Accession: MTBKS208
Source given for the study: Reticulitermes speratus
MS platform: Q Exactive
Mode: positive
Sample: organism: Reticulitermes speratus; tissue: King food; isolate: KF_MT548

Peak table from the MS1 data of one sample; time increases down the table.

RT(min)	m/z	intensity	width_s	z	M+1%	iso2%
58.33	363.1727	2.5e4	80	-	-	-
58.33	494.2351	2.2e4	77	-	-	-
58.36	467.8485	3.8e4	13	-	-	-
58.36	590.9276	2.3e4	59	-	-	-
58.38	304.2923	3.8e4	30	-	-	-
58.38	472.8410	2.8e4	39	-	-	-
58.38	281.2473	2.4e4	111	-	-	-
58.41	304.1887	8.7e4	29	-	-	-
58.41	304.3126	6.7e4	18	-	-	-
58.41	554.7734	2.4e4	68	-	-	-
58.44	299.9104	2.2e4	51	-	-	-
58.46	304.2820	4.0e4	57	-	-	-
58.49	304.2971	6.7e4	57	-	-	-
58.49	531.8720	2.3e4	52	-	-	-
58.49	304.3229	2.3e4	10	-	-	-
58.54	304.2249	7.6e4	37	-	-	-
58.54	305.2359	2.6e4	35	-	-	-
58.54	272.1489	2.2e4	93	-	-	-
58.60	293.8840	7.5e4	224	-	-	-
58.60	263.0504	4.7e4	79	-	-	-
58.60	285.2428	2.8e4	67	-	-	-
58.60	342.2638	2.8e4	21	-	-	-
58.60	299.2581	2.4e4	117	-	-	-
58.60	360.3107	2.3e4	62	-	-	-
58.62	438.3790	4.7e4	93	-	-	-
58.62	344.1049	2.1e4	83	-	-	-
58.66	262.2015	2.5e4	25	-	-	-
58.66	325.9821	2.4e4	92	-	-	-
58.66	478.1780	2.2e4	16	-	-	-
58.68	379.0134	9.3e4	54	-	-	-
58.68	470.8455	7.8e4	51	1	19	-
58.68	537.7471	7.7e4	66	-	-	-
58.68	530.9028	6.6e4	52	-	-	-
58.68	237.1120	6.1e4	768	-	-	-
58.68	511.8722	4.4e4	22	-	-	-
58.68	511.8473	4.2e4	33	-	-	-
58.68	572.9078	3.9e4	24	-	-	-
58.68	570.9079	3.4e4	21	-	-	-
58.68	535.8251	3.2e4	30	-	-	-
58.68	532.8992	3.0e4	25	-	-	-
